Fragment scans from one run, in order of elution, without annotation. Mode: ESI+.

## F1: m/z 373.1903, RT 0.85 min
M/Z: 100.9389 105.0401 157.0797 161.0758 201.0670 209.1125 217.0992 247.9169 289.9285 290.9150 313.1307 315.1468 316.1443 337.1707 338.1712 341.1594 353.1642 355.1777 356.1781 357.1860 371.1729 373.1901
abundance: 4.1 3.3 6.1 3.6 3.2 4.3 3.9 3.7 3.2 3.8 3.5 4.1 3.3 24.6 7.5 6.2 7.4 27.5 6.6 4.3 24.8 100.0

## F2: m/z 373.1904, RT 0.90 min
M/Z: 95.0540 100.9390 109.0366 119.0572 131.0622 135.0543 145.0775 173.0703 217.0593 229.9038 313.1320 313.9295 323.1531 327.1785 337.1650 339.1848 353.1619 355.1795 356.1838 357.1943 371.1733 373.1899
abundance: 5.4 5.1 4.4 5.4 4.4 5.5 6.2 10.3 4.4 4.8 20.4 6.1 5.6 6.9 7.8 13.6 19.8 35.1 11.3 20.8 62.5 100.0

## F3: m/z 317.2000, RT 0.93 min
M/Z: 91.0210 93.0373 105.0393 107.0540 119.0557 121.0725 131.0592 133.0738 143.0599 145.0760 147.0915 155.0620 156.0680 157.0776 159.0926 161.0721 169.0798 171.0968 183.0962 185.1121 187.0917 227.1254
abundance: 48.0 58.9 94.2 81.1 64.3 58.6 76.7 100.0 72.7 71.5 88.2 54.4 45.2 98.4 89.0 56.2 60.4 49.0 61.3 55.0 56.5 39.9

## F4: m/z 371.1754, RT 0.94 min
M/Z: 130.9659 137.0347 159.0904 171.0938 175.1260 178.0512 181.0296 206.9141 210.9317 213.1112 247.9135 259.1180 313.1286 327.1890 337.1678 339.1823 353.1701 355.1790 356.1790 357.1983 369.1543 371.1743
abundance: 6.3 8.2 6.6 5.7 5.8 5.8 7.1 7.7 7.0 6.9 7.5 6.2 27.0 8.2 25.1 16.0 9.7 58.6 12.2 10.3 9.5 100.0

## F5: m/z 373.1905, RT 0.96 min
M/Z: 105.0406 111.0131 138.9603 145.0773 147.0556 159.0920 161.1106 173.1090 179.0623 195.0976 213.1105 295.1183 313.1289 315.1452 337.1652 339.1813 355.1779 355.9406 356.1848 357.1961 371.1769 373.1912
abundance: 11.3 8.2 6.2 13.5 10.9 7.9 9.1 7.8 6.9 6.4 8.0 8.0 38.1 46.0 12.4 37.4 37.6 9.3 6.3 12.4 45.5 100.0

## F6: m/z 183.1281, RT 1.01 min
M/Z: 72.0169 72.0445 72.9010 73.0480 84.9251 97.9374 101.9929 104.9740 113.9355 115.9476 118.9128 122.9206 136.9278 138.0216 140.9341 140.9977 154.0824 156.1141 176.9586 181.0308
abundance: 2.7 100.0 2.7 14.4 6.5 8.9 3.0 3.7 6.3 2.8 3.6 4.7 2.8 3.1 5.8 10.9 2.7 5.5 6.4 2.7

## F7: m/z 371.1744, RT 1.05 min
M/Z: 119.0547 131.0600 133.0412 171.0947 185.0818 188.8914 227.0426 247.9203 277.1582 285.9872 297.9773 309.1675 313.1705 327.9890 337.1624 353.1667 355.1813 355.9409 356.1758 369.1625 369.1878 371.1740
abundance: 7.1 6.9 6.9 6.7 6.5 6.6 5.9 6.1 6.0 5.9 12.4 6.0 7.5 7.1 12.3 19.0 40.1 8.3 8.0 9.2 10.6 100.0

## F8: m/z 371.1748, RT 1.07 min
M/Z: 58.9228 91.0193 120.9479 121.0723 128.1152 159.0937 168.9889 185.0774 217.1555 229.9051 243.9249 265.1481 271.9139 285.9791 306.9907 337.1613 353.1624 355.1452 355.1811 369.1574 369.1908 371.1754
abundance: 3.7 3.7 4.9 3.9 8.3 6.2 3.7 3.9 3.6 4.1 3.6 3.8 3.7 4.2 3.8 4.4 7.7 3.8 14.2 8.4 10.7 100.0

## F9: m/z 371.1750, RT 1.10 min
M/Z: 81.0342 84.9243 109.0702 120.9479 121.0730 145.0748 147.0589 147.0916 158.9027 160.8987 197.0611 224.9198 247.9151 306.9958 313.1654 315.1473 317.9851 353.1629 355.1782 355.9414 369.1626 371.1747
abundance: 4.5 5.2 5.3 4.8 4.5 4.8 7.5 4.7 4.8 4.6 4.5 4.8 9.0 5.8 5.5 5.4 5.2 5.6 15.9 7.2 11.6 100.0

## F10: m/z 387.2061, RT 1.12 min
M/Z: 129.0427 149.0694 163.0512 173.0281 177.0640 213.1229 219.0838 224.9209 233.0640 287.1110 337.1693 341.1300 341.1793 355.1789 356.1425 356.1817 357.1574 357.1862 359.1755 371.1768 385.1933 387.2065
abundance: 3.8 3.5 3.7 4.3 3.5 3.5 6.2 3.7 4.1 3.9 25.5 6.3 4.1 100.0 4.3 20.0 5.5 6.9 5.4 9.9 9.5 90.1

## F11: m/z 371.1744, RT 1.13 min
M/Z: 100.9407 153.0672 158.0860 160.9411 161.0746 163.0507 167.0634 185.1106 205.1059 206.9103 242.9372 244.9195 247.9214 267.9350 309.1705 309.9402 337.1691 353.1670 354.1612 355.1753 369.1672 371.1750
abundance: 6.1 3.4 3.4 3.1 3.4 4.9 3.9 3.8 3.5 4.1 3.1 4.3 3.6 3.4 3.6 3.4 4.2 13.3 3.6 8.8 6.6 100.0

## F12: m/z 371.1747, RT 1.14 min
M/Z: 58.9226 107.0558 157.0797 159.0557 160.9020 188.9013 192.9164 206.9098 247.9179 269.1310 276.9971 289.9290 299.1104 337.1645 353.1649 353.9455 355.1783 355.9506 356.1852 369.1571 369.1942 371.1735
abundance: 2.5 2.6 2.6 2.1 2.2 2.6 1.9 7.3 2.9 1.9 2.0 2.2 2.2 3.7 11.5 2.5 12.9 1.9 2.9 4.3 2.5 100.0

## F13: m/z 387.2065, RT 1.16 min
M/Z: 113.0295 157.0741 205.0652 219.0831 270.9012 273.1306 313.1311 325.1694 329.1513 337.1649 338.1769 341.1252 341.1655 343.1398 355.1789 357.1691 369.1547 371.1694 373.1593 385.1853 385.2275 387.2087
abundance: 12.2 13.7 24.3 20.8 12.1 11.9 14.5 14.0 12.9 21.1 23.7 36.7 21.3 14.3 100.0 23.0 32.1 21.9 12.2 16.5 14.2 94.6

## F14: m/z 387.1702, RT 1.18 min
M/Z: 107.0535 131.0577 133.0762 135.0536 145.0368 156.0687 202.1156 206.8597 273.0944 309.1689 315.1391 317.1525 341.1206 353.1659 355.1422 355.1790 356.1880 357.1584 359.1767 369.1592 371.1765 387.1707
abundance: 7.3 6.2 6.1 8.6 5.6 6.9 5.1 5.5 8.0 5.3 5.2 5.1 10.0 8.6 13.1 11.5 9.0 13.8 8.2 7.4 7.2 100.0

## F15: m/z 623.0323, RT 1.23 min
M/Z: 289.9310 290.9154 291.9269 331.9437 351.9510 353.9481 393.9648 413.9713 415.9653 455.9822 457.9785 475.9898 477.9853 478.9809 540.0043 541.0071 558.0161 623.0321
abundance: 5.0 3.9 3.5 9.0 6.8 5.2 18.0 12.5 12.5 15.1 5.1 17.8 33.1 3.5 81.0 10.7 29.3 100.0

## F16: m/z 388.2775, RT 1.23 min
M/Z: 121.0730 131.0543 189.0697 205.0705 265.9738 311.9324 327.1852 329.1259 337.1672 338.1683 339.1475 341.1610 355.1787 356.1816 357.1572 357.1927 369.1545 369.1976 370.2001 371.1747 373.1838 386.2576
abundance: 2.2 2.5 2.2 2.3 2.2 2.6 4.6 2.4 19.0 7.3 2.3 2.7 100.0 41.9 9.7 5.2 3.7 10.3 5.1 3.5 2.9 2.6

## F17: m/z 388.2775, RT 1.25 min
M/Z: 121.0729 205.0694 309.9470 325.1669 327.1894 337.1694 338.1699 341.1567 351.1887 355.1784 356.1832 357.1562 369.1942 370.1989 371.1766
abundance: 2.1 2.2 2.1 2.9 2.0 21.5 6.0 2.1 3.2 100.0 31.4 6.7 29.4 10.2 2.0

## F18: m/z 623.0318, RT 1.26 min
M/Z: 269.9246 289.9301 331.9424 333.9392 351.9529 393.9633 395.9592 413.9704 415.9645 455.9836 457.9788 475.9894 477.9849 540.0041 541.0066 558.0146 623.0318
abundance: 3.6 4.2 8.4 3.4 5.9 16.4 4.1 10.5 10.5 14.9 4.8 15.4 27.6 80.3 8.3 24.5 100.0

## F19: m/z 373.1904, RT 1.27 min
M/Z: 93.0382 99.0152 100.9409 105.0383 107.0541 131.0581 157.0775 175.0554 203.0477 211.0855 229.9043 297.9797 309.1383 329.1612 339.1839 353.1646 353.9462 355.1772 355.2650 356.1831 371.1734 373.1895
abundance: 10.3 8.2 10.8 7.5 15.5 11.1 8.4 7.9 13.7 8.9 10.4 13.6 8.9 14.6 8.3 8.0 7.8 19.1 7.6 8.5 51.0 100.0

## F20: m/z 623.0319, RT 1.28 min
M/Z: 269.9217 289.9314 331.9436 351.9517 393.9632 413.9709 415.9663 455.9831 457.9793 475.9900 477.9856 478.9838 540.0043 541.0067 558.0156 623.0320
abundance: 5.8 5.3 9.0 6.4 17.6 10.8 11.0 16.4 5.5 19.7 31.3 3.6 81.1 8.5 25.5 100.0

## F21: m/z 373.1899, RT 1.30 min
M/Z: 98.9541 100.9392 119.0601 131.0589 143.0592 145.0374 159.0968 173.0751 177.0663 181.0654 187.0892 203.0480 203.0884 211.1332 247.9168 293.1838 315.1502 333.9391 355.1768 357.1640 371.1748 373.1884
abundance: 7.9 8.3 14.1 11.4 9.6 9.6 7.2 8.6 8.2 7.6 6.2 6.7 6.5 6.2 10.5 6.0 6.9 7.1 12.2 7.7 59.6 100.0

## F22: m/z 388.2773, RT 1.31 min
M/Z: 58.0262 98.9555 131.0591 219.0833 249.1354 311.1900 317.1585 337.1671 338.1771 341.1266 355.1794 356.1829 357.1862 369.1956 370.2035 371.1800 372.1715
abundance: 2.2 3.0 2.4 3.4 2.0 2.8 2.3 22.6 4.0 5.1 100.0 31.6 5.1 30.1 3.7 3.3 2.0

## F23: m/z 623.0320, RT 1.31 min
M/Z: 289.9328 331.9436 333.9402 351.9505 393.9633 413.9705 415.9658 455.9834 457.9797 475.9904 477.9856 540.0040 541.0081 558.0148 623.0319
abundance: 3.9 8.2 3.9 6.5 17.4 11.6 9.9 14.7 4.6 16.1 28.3 81.5 9.0 25.5 100.0

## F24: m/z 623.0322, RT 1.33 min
M/Z: 269.9241 289.9307 331.9439 351.9507 353.9476 393.9634 413.9716 415.9662 455.9817 457.9789 475.9907 477.9854 540.0031 541.0087 558.0162 623.0317
abundance: 4.6 5.8 9.9 5.5 3.6 17.6 12.0 10.1 14.8 4.8 17.0 31.4 79.7 10.0 26.2 100.0

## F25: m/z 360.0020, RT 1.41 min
M/Z: 121.0375 144.9682 147.0541 149.0697 157.0787 159.0946 161.0691 161.1172 179.0516 247.1137 250.1511 269.9233 275.8714 301.2002 316.2169 339.1838 341.1996 357.1968 358.1926
abundance: 23.7 27.5 30.3 22.4 37.6 28.1 26.5 20.8 22.1 26.2 21.5 27.8 35.4 36.9 21.5 33.1 36.0 100.0 84.9

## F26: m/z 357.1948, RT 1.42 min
M/Z: 119.0577 148.0969 175.0062 236.9359 339.1892 340.1858 355.1807 357.1955
abundance: 13.4 10.0 11.6 9.4 10.1 11.9 26.9 100.0

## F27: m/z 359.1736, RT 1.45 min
M/Z: 82.9761 157.0783 231.0824 299.1528 357.1603 357.1965 359.1745
abundance: 2.4 2.7 2.8 3.3 4.2 17.1 100.0

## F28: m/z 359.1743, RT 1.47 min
M/Z: 81.0348 119.0524 135.0556 135.0909 140.9989 171.0949 173.0710 197.0305 197.1073 213.1041 221.1064 225.1115 227.1251 271.0756 281.1399 301.1284 357.1624 357.1968 359.1737
abundance: 2.8 2.4 2.6 2.1 2.1 1.9 3.9 2.4 2.3 2.2 2.2 2.2 1.9 2.0 2.4 2.6 7.2 16.8 100.0

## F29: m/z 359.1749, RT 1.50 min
M/Z: 106.0441 125.9588 135.0567 144.9656 147.0542 160.0859 175.0197 177.0720 197.1125 199.0906 209.1130 215.9041 278.0840 301.1651 339.1828 353.9775 357.1977 359.1735
abundance: 3.0 3.2 3.7 3.4 3.1 3.3 3.0 4.0 3.9 6.1 4.0 2.9 3.5 3.6 9.5 3.0 24.7 100.0

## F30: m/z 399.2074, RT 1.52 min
M/Z: 115.9278 121.0739 145.0730 315.1852 339.1830 340.1888 341.1569 341.1979 383.1737 399.2078
abundance: 0.7 0.6 0.6 0.6 15.5 2.6 0.5 0.8 0.6 100.0

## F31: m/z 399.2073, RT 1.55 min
M/Z: 339.1834 340.1868 399.2072
abundance: 13.3 2.5 100.0

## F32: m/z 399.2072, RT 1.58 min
M/Z: 339.1832 340.1872 399.2070
abundance: 13.0 2.5 100.0

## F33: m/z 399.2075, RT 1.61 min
M/Z: 115.9306 339.1835 340.1859 341.1628 399.2073
abundance: 0.6 13.9 2.8 2.0 100.0

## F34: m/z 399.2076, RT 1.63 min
M/Z: 98.9543 105.0097 105.0411 107.0575 123.0489 135.0552 143.0615 145.0745 169.0773 177.1073 185.0710 197.1161 199.1259 215.1268 227.1313 339.1815 340.1868 341.1634 342.2134 357.1264 357.1909 399.2067
abundance: 0.6 0.5 0.6 0.5 0.5 0.6 0.6 1.1 0.6 0.6 0.8 1.4 0.5 0.8 0.5 15.6 3.4 6.3 0.6 0.6 0.7 100.0

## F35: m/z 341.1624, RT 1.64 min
M/Z: 81.0361 155.0623 157.0757 311.1061 313.1712 339.1862 341.1633
abundance: 5.4 5.6 6.3 5.2 10.0 12.4 100.0

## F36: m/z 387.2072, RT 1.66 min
M/Z: 132.9460 135.0538 144.0338 171.0971 204.8652 240.8974 259.0831 285.1100 297.0943 297.1396 337.1665 339.1831 340.1905 355.1780 356.1829 357.1929 369.1617 369.1979 371.1745 385.1504 387.2063
abundance: 6.1 10.0 4.6 7.6 5.5 5.8 7.0 4.8 5.0 5.8 42.8 12.1 6.2 25.6 7.1 12.0 5.3 12.1 6.8 13.6 100.0

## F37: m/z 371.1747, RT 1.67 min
M/Z: 105.0404 118.9545 131.0569 147.0901 149.0702 159.0097 171.0948 188.8989 195.0975 198.8919 206.9074 236.9088 270.9611 289.9989 311.1068 313.1282 331.9485 337.1697 338.1724 355.1771 369.1608 371.1741
abundance: 5.9 4.9 4.7 4.9 7.6 5.1 6.9 12.9 5.9 4.7 6.7 4.9 5.7 6.4 5.7 4.7 11.4 7.1 5.6 5.6 27.6 100.0

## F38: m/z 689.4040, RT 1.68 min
M/Z: 337.1689 339.1845 355.1787 356.1824 357.1950 358.1974 359.2053 371.1747 373.1895
abundance: 5.3 4.4 100.0 24.7 55.5 11.5 3.9 6.5 3.8

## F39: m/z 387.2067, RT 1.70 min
M/Z: 109.0376 144.9671 204.8627 204.9153 213.1051 240.8908 280.9098 284.9051 337.1657 338.1716 339.1753 339.8405 343.1472 355.1743 371.1754 385.1551 387.2060
abundance: 10.8 5.5 7.2 6.1 7.0 6.5 5.7 5.4 17.5 5.4 5.4 5.5 7.2 10.0 6.5 8.6 100.0

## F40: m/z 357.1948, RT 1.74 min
M/Z: 121.0720 295.1919 337.1674 339.1851 340.1880 341.1862 355.1796 357.1949
abundance: 2.7 2.2 4.3 100.0 17.2 3.2 12.0 58.3

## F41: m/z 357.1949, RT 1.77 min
M/Z: 90.9429 131.0566 161.0740 163.0849 173.0722 186.9001 187.1258 199.0915 202.0824 211.0091 224.0410 274.8812 329.2062 339.1823 340.1872 353.0345 355.1769 355.2126 357.1964
abundance: 4.5 5.6 4.2 4.8 5.3 4.9 4.3 6.2 4.1 4.8 4.0 4.3 4.4 93.0 17.9 4.3 28.1 11.4 100.0

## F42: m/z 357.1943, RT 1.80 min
M/Z: 145.0750 147.0558 162.9805 178.8652 180.0744 181.0859 187.0916 197.0674 215.0066 220.9184 238.9693 297.1285 337.1585 339.1843 340.1853 355.1798 357.1955
abundance: 8.7 5.9 5.2 9.6 6.7 5.7 5.9 5.7 6.5 6.7 5.9 5.4 8.8 29.8 6.3 32.8 100.0

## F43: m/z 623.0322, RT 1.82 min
M/Z: 289.9303 329.9470 331.9442 351.9507 353.9451 393.9634 413.9718 415.9680 455.9831 457.9813 475.9908 477.9848 478.9857 540.0041 541.0081 558.0143 623.0323
abundance: 5.0 3.8 7.9 7.1 3.6 16.0 10.9 10.8 16.5 4.3 16.9 25.9 4.3 75.2 7.8 24.6 100.0

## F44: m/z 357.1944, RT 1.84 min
M/Z: 105.0381 119.0538 147.0586 148.9940 149.0744 161.0690 183.0924 233.0660 330.9121 339.1852 340.1850 355.1827 355.2150 357.1947
abundance: 7.4 6.6 5.7 7.4 10.1 6.2 5.2 5.9 5.3 19.4 7.5 17.0 11.5 100.0

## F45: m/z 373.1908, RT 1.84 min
M/Z: 58.9230 95.0545 100.9420 133.0732 143.0624 157.0773 159.0956 169.0795 175.0872 181.0793 187.0895 194.9139 208.1228 217.0564 231.1209 288.9732 297.1670 341.1592 355.1786 357.1979 371.1789 373.1902
abundance: 7.5 7.7 6.3 14.4 6.8 9.5 12.7 8.0 6.4 8.4 8.5 7.9 6.8 10.6 7.4 6.5 6.2 7.1 18.3 6.9 41.8 100.0

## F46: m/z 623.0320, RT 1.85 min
M/Z: 269.9232 287.9332 289.9300 290.9145 291.9279 329.9479 331.9432 351.9522 353.9480 373.9553 393.9635 413.9698 415.9672 455.9829 457.9805 475.9890 477.9856 540.0041 541.0083 558.0148 559.0205 623.0319
abundance: 3.4 3.6 5.3 3.9 3.7 3.5 9.7 6.2 3.6 3.7 18.7 11.2 11.5 17.7 5.8 18.3 31.8 81.8 9.5 25.1 3.4 100.0

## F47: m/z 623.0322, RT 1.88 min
M/Z: 269.9230 289.9293 331.9438 351.9505 353.9449 393.9634 395.9590 413.9718 415.9664 455.9832 457.9797 475.9891 477.9862 478.9813 540.0042 541.0067 558.0151 623.0316
abundance: 3.5 6.4 9.4 7.0 4.1 18.1 3.5 12.7 9.8 16.8 4.7 19.8 32.2 4.0 81.9 9.7 28.0 100.0

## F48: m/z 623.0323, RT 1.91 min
M/Z: 289.9303 331.9435 351.9506 393.9641 413.9725 415.9677 455.9839 457.9793 475.9900 477.9849 540.0038 541.0054 558.0153 623.0322
abundance: 5.0 9.7 5.3 17.4 9.5 10.9 14.0 5.1 16.8 30.9 72.6 9.0 23.2 100.0

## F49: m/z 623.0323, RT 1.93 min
M/Z: 289.9290 331.9434 351.9512 393.9634 395.9598 413.9704 415.9670 455.9827 457.9796 475.9902 477.9855 478.9816 540.0035 541.0055 558.0145 623.0315
abundance: 5.4 9.3 8.8 20.1 4.5 12.9 12.4 16.6 4.4 18.2 32.7 4.0 86.4 9.6 27.6 100.0

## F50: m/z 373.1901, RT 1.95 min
M/Z: 105.0368 147.0897 157.0805 197.1132 209.1137 211.1266 213.1098 217.1025 229.9094 230.9394 241.1067 247.9174 251.1663 269.9258 279.1606 287.1891 297.1744 317.9835 331.9445 355.1819 371.1758 373.1898
abundance: 5.4 7.1 5.1 4.4 4.2 4.5 7.2 4.8 5.1 5.4 4.1 5.9 4.0 4.9 5.6 4.0 4.2 5.0 6.1 12.6 28.1 100.0

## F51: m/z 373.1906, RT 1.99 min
M/Z: 81.0359 98.9564 131.0595 175.0513 191.0487 194.9126 195.0936 215.0819 223.1290 230.9390 247.9136 251.1658 271.9228 283.1130 284.8995 297.9793 337.1599 339.1867 355.1763 355.9478 371.1759 373.1890
abundance: 4.7 3.4 3.8 3.1 3.6 3.2 3.5 4.7 5.5 4.4 6.3 3.3 3.9 4.5 4.3 5.6 6.1 3.4 24.1 6.0 29.3 100.0

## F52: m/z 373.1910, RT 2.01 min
M/Z: 58.9237 84.9932 91.0197 121.0771 131.0576 144.0730 171.0949 185.1119 220.1102 229.9142 230.9348 268.9159 270.8714 297.1896 297.9777 311.1876 331.9344 355.1774 357.1871 371.1378 371.1753 373.1917
abundance: 6.0 5.1 5.4 5.4 4.5 4.1 5.0 4.4 4.1 6.6 5.0 4.1 4.0 5.7 5.0 7.2 4.4 37.1 7.2 4.0 20.5 100.0

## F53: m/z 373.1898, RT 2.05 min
M/Z: 84.9948 119.0555 144.9671 145.0755 149.0715 177.1433 199.0913 213.1532 246.9066 247.9230 252.9196 297.1380 297.1942 298.1977 315.1495 327.1824 331.9420 345.1904 355.1803 356.1897 371.1744 373.1888
abundance: 30.1 7.0 5.1 5.5 5.6 8.8 5.8 4.9 7.0 8.7 5.8 6.5 22.4 5.1 7.7 5.9 5.2 6.8 24.9 6.2 19.8 100.0

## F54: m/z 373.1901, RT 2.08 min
M/Z: 84.9291 84.9933 95.0562 105.0397 109.0678 133.0723 145.0766 194.9161 217.0649 287.1121 297.1921 297.9792 298.1943 311.9376 315.1529 337.1668 337.9945 344.1882 355.1750 357.1859 371.1709 373.1904
abundance: 6.3 33.4 8.9 6.8 6.2 6.3 7.0 7.1 11.5 15.2 13.7 9.7 9.1 6.3 9.0 7.9 7.1 7.7 14.8 9.1 42.9 100.0

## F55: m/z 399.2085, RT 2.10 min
M/Z: 84.9252 115.9312 133.0746 133.9462 157.0781 163.0510 175.0876 177.0641 195.0916 210.0967 283.8866 316.1257 339.1827 340.1858 341.1916 354.1242 355.1459 355.1799 357.1922 370.9620 399.2056
abundance: 2.5 4.7 3.5 3.2 2.4 2.9 2.8 2.8 2.8 2.4 2.5 2.6 49.5 10.4 6.9 2.5 2.5 3.8 7.4 2.6 100.0

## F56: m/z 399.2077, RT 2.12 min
M/Z: 81.0324 93.0358 107.0540 115.9292 131.9485 133.9452 173.0722 188.0268 201.1486 202.0372 213.1494 215.1257 250.9252 250.9699 289.1290 339.1832 340.1921 341.1940 342.1967 355.1822 356.1734 399.2070
abundance: 1.0 1.0 1.2 1.4 1.0 1.9 1.7 1.5 1.1 1.0 1.2 1.6 1.0 1.0 1.1 22.1 4.2 3.1 1.1 2.0 1.0 100.0

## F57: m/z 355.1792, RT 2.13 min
M/Z: 107.0518 152.0029 160.8612 161.0755 193.0634 197.1108 250.9448 285.0944 290.2003 327.1789 337.1631 339.1808 353.1606 355.1767
abundance: 5.7 4.6 4.7 7.3 5.5 5.4 5.6 6.2 5.0 10.0 6.1 17.1 7.6 100.0

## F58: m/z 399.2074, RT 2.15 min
M/Z: 115.9291 133.9441 145.0753 339.1837 340.1855 341.1898 399.2068
abundance: 0.8 0.5 0.7 19.1 3.8 0.7 100.0

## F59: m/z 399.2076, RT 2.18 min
M/Z: 115.9299 161.0726 339.1827 340.1873 341.1914 399.2074
abundance: 0.9 0.6 18.5 3.1 0.7 100.0

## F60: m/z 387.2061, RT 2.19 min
M/Z: 84.9930 144.9636 148.0645 149.0326 161.0334 204.8731 208.1591 222.8836 240.8915 249.0915 318.1627 337.1667 339.1858 341.1640 355.1443 355.1725 356.1797 369.1973 371.1704 385.1528 385.1880 387.2063
abundance: 4.1 2.2 2.3 3.1 3.0 4.2 2.6 2.9 3.3 2.3 2.3 6.8 2.3 3.2 5.9 5.3 4.1 5.6 5.1 3.6 3.8 100.0

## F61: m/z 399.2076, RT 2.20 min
M/Z: 105.0393 115.9302 131.9477 145.0767 155.0623 157.0755 173.0799 174.0763 181.0797 188.0283 188.9007 191.9357 194.9162 198.1667 257.0675 339.1833 340.1882 341.1664 341.1987 355.9472 357.1882 399.2072
abundance: 0.5 1.6 0.6 0.8 0.9 0.7 0.6 0.6 0.5 0.6 0.6 0.7 1.0 0.8 0.6 20.0 4.1 0.5 1.5 0.5 0.7 100.0

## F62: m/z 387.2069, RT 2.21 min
M/Z: 107.0548 119.0566 121.0732 123.0537 161.0374 173.1066 175.0887 204.8651 222.8737 249.1160 257.0635 325.1714 337.1678 339.1834 341.1281 355.1391 355.1728 357.2045 369.1952 370.1622 385.1523 387.2071
abundance: 2.3 1.5 1.6 1.9 2.8 1.5 2.0 1.8 1.6 1.7 1.5 1.9 4.4 4.4 3.2 3.6 3.1 1.5 2.0 1.5 1.9 100.0

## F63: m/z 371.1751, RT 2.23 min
M/Z: 93.0414 143.0614 188.8961 198.0816 199.0855 205.0631 206.9107 213.0717 224.9213 229.9070 233.1351 246.1050 271.9223 285.1379 296.1247 297.1271 311.9407 313.9393 339.1487 355.1779 369.1608 371.1730
abundance: 7.3 9.2 5.9 36.3 6.8 6.7 6.2 5.9 7.6 5.8 5.8 7.2 7.4 7.0 100.0 17.1 6.6 9.4 6.1 19.7 9.2 76.3

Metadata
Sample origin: Lobophytum sp.
MS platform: maXis
Material: soft coral extract
Study: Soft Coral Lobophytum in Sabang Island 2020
